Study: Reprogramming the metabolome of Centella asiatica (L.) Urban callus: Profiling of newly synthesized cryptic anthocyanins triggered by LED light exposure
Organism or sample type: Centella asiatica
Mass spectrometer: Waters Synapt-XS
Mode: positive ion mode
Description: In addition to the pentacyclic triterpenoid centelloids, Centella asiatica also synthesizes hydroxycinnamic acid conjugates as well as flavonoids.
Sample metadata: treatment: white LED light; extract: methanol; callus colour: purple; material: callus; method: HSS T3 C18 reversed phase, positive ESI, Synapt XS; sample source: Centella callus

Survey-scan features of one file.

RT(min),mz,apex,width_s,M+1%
10.38,493.229,5.7e2,2,27
10.38,489.268,2.5e2,3,-
10.38,416.154,4.7e2,3,-
10.38,437.137,4.4e2,2,34
10.38,462.175,3.5e2,2,-
10.38,457.206,2.9e2,3,-
10.39,533.224,7.4e2,3,-
10.39,462.183,3.0e2,3,38
10.39,487.198,3.2e2,3,-
10.39,171.164,3.1e2,2,-
10.39,199.196,2.2e2,7,-
10.39,488.200,2.2e2,3,-
10.39,846.377,2.1e2,2,-
10.40,445.198,3.7e2,3,-
10.41,395.222,5.3e2,2,-
10.41,359.192,3.8e2,1,-
10.41,289.177,6.5e2,2,27
10.41,341.183,2.3e2,2,-
10.42,224.145,3.9e2,20,-
10.42,359.185,2.9e2,1,-
10.43,446.155,2.7e2,2,-
10.44,485.129,3.2e2,3,-
10.44,339.114,2.2e2,3,-
10.44,357.121,5.1e2,2,29
10.44,437.242,2.4e2,3,-
10.44,459.214,2.4e2,5,-
10.45,596.377,2.6e2,4,-
10.45,245.156,2.2e2,1,-
10.45,475.203,4.8e2,3,41
10.45,328.246,3.1e2,2,-
10.45,158.972,2.3e2,10,-
10.45,453.241,2.8e2,2,-
10.45,344.077,2.8e2,3,-
10.45,441.132,2.4e2,2,-
10.45,346.071,2.3e2,2,-
10.46,436.180,3.2e2,3,-
10.46,453.226,2.6e2,2,-
10.46,440.224,2.4e2,3,-
10.46,393.202,5.0e2,2,-
10.46,171.158,3.0e2,3,-
10.46,295.118,2.2e2,3,-
10.47,415.187,6.1e2,3,-
10.47,433.198,3.0e2,3,-
10.47,191.008,2.2e2,10,-
10.47,375.190,2.1e2,3,-
10.48,355.197,2.8e2,2,-
10.48,433.206,2.5e2,3,-
10.48,408.270,2.2e2,5,-
10.49,450.140,2.4e2,2,-
10.49,398.134,2.4e2,3,-
10.50,566.243,2.8e2,1,-
10.50,571.187,2.6e2,3,-
10.50,194.133,2.5e2,8,-
10.50,187.145,2.4e2,2,-
10.51,388.137,5.3e2,3,-
10.51,396.213,2.2e2,1,-
10.51,171.161,3.7e2,12,-
10.51,551.145,3.5e2,1,-
10.51,163.086,2.8e2,1,-
10.51,174.139,2.4e2,2,-
10.51,329.178,4.1e2,2,-
10.51,351.114,4.1e2,2,-
10.51,343.145,3.9e2,3,36
10.51,566.229,2.9e2,3,-
10.51,571.178,2.7e2,2,-
10.52,343.140,5.4e2,3,-
10.52,395.222,5.2e2,4,-
10.52,412.248,2.9e2,2,-
10.52,377.210,3.6e2,3,31
10.53,487.201,2.6e2,3,-
10.53,487.186,2.4e2,4,34
10.53,505.204,2.6e2,3,33
10.53,239.108,5.6e2,3,-
10.53,517.177,3.2e2,3,39
10.53,354.308,3.1e2,13,-
10.53,187.140,3.0e2,7,-
10.53,426.239,2.8e2,2,-
10.54,289.176,5.2e2,2,-
10.54,229.159,2.5e2,2,-
10.55,452.247,2.1e2,3,-
10.55,373.173,2.3e2,2,-
10.56,351.192,7.1e2,2,22
10.56,280.118,3.2e2,8,-
10.56,503.251,5.5e2,3,34
10.56,457.199,2.5e2,3,-
10.56,457.215,2.3e2,4,-
10.56,402.166,2.5e2,1,-
10.57,247.182,3.8e2,2,-
10.57,493.229,7.4e2,2,27
10.57,511.239,4.1e2,2,-
10.57,199.194,2.2e2,4,-
10.57,200.003,4.6e2,18,-
10.57,224.148,3.4e2,1,-
10.57,187.144,2.2e2,2,-
10.58,407.130,3.0e2,2,-
10.58,395.231,2.8e2,1,-
10.58,596.373,2.4e2,3,-
10.58,529.264,2.2e2,3,-
10.59,181.100,6.7e2,2,-
10.59,451.157,2.4e2,2,-
10.59,412.210,3.2e2,3,-
10.59,446.203,3.2e2,1,-
10.60,417.177,3.7e2,3,-
10.60,354.314,3.0e2,3,-
10.60,410.238,2.3e2,2,-
10.60,475.227,4.8e2,3,31
10.60,475.210,4.1e2,2,-
10.60,417.165,3.5e2,2,-
10.60,417.201,3.8e2,2,-
10.60,413.178,3.4e2,3,-
10.60,415.185,3.2e2,2,-
10.60,534.334,2.7e2,4,-
10.60,373.210,2.3e2,2,-
10.61,224.144,4.2e2,2,-
10.61,165.103,3.7e2,2,-
10.61,280.114,3.0e2,3,-
10.61,373.203,2.3e2,3,-
10.61,438.258,2.3e2,2,-
10.62,455.297,3.3e2,5,-
10.62,453.258,2.6e2,2,-
10.62,398.221,2.4e2,4,-
10.62,598.388,2.1e2,3,36
10.62,357.109,6.0e2,2,22
10.62,443.114,5.6e2,2,-
10.62,524.235,4.0e2,2,-
10.62,273.080,2.4e2,2,-
10.62,692.324,5.5e2,2,91
10.62,400.184,3.4e2,2,-
10.62,516.243,2.9e2,3,-
10.62,726.272,2.8e2,3,-
10.62,1062.434,2.7e2,3,54
10.62,462.145,2.4e2,2,-
10.63,213.056,6.6e2,2,-
10.63,692.315,6.2e2,3,80
10.63,339.097,4.3e2,2,26
10.63,398.235,3.2e2,3,-
10.63,187.143,2.8e2,2,-
10.63,431.122,2.6e2,4,-
10.63,462.125,2.4e2,3,-
10.63,1062.412,2.2e2,2,63
10.63,229.096,5.1e2,4,-
10.63,356.147,5.0e2,3,-
10.63,673.344,4.3e2,3,-
10.63,400.189,3.7e2,3,-
10.63,726.259,2.9e2,4,-
10.63,233.080,2.4e2,2,-
10.63,249.611,2.3e2,5,-
10.63,586.243,2.2e2,2,-
10.63,250.089,2.2e2,2,-
10.63,673.323,2.2e2,2,-
10.64,586.268,2.9e2,1,31
10.64,524.743,2.2e2,2,60
10.64,726.245,2.5e2,2,-
10.64,520.373,4.4e2,3,-
10.65,438.232,4.0e2,4,-
10.65,525.323,2.3e2,2,-
10.65,325.133,6.1e2,2,-
10.65,505.199,6.1e2,2,-
10.65,171.157,4.4e2,5,-
10.65,453.271,2.3e2,1,-
10.65,279.179,2.2e2,3,-
10.65,408.267,2.3e2,4,-
10.66,475.187,2.1e2,2,-
10.66,454.262,6.3e2,2,-
10.66,354.312,3.3e2,10,-
10.66,393.200,2.6e2,3,-
10.67,388.191,3.5e2,3,-
10.67,194.134,2.2e2,1,-
10.67,513.231,3.3e2,2,-
10.67,195.116,2.6e2,3,-
10.67,508.271,2.2e2,2,-
10.67,431.136,2.5e2,2,-
10.68,415.188,5.3e2,5,-
10.68,518.166,5.0e2,2,35
10.68,417.199,2.2e2,2,-
10.68,517.265,2.9e2,4,-
10.68,404.194,2.1e2,1,-
10.69,455.293,2.3e2,4,-
10.70,197.096,4.4e2,2,-
10.70,598.384,3.2e2,2,21
10.70,194.130,2.8e2,9,-
10.70,187.140,2.7e2,5,-
10.70,462.203,2.3e2,2,-
10.71,171.164,3.0e2,4,-
10.72,459.190,6.3e2,2,-
10.72,423.128,3.2e2,3,-
10.72,603.174,3.0e2,2,-
10.72,499.180,2.5e2,1,-
10.72,423.120,3.9e2,2,-
10.72,425.251,3.0e2,3,29
10.72,445.172,2.7e2,3,-
10.73,550.192,5.5e2,1,-
10.73,389.210,4.9e2,2,-
10.73,371.205,3.2e2,2,-
10.73,353.188,2.6e2,2,-
10.73,585.185,2.2e2,2,-
10.74,736.196,6.0e2,2,-
10.74,465.170,4.0e2,2,28
10.74,371.197,2.5e2,3,-
10.74,465.181,2.5e2,3,-
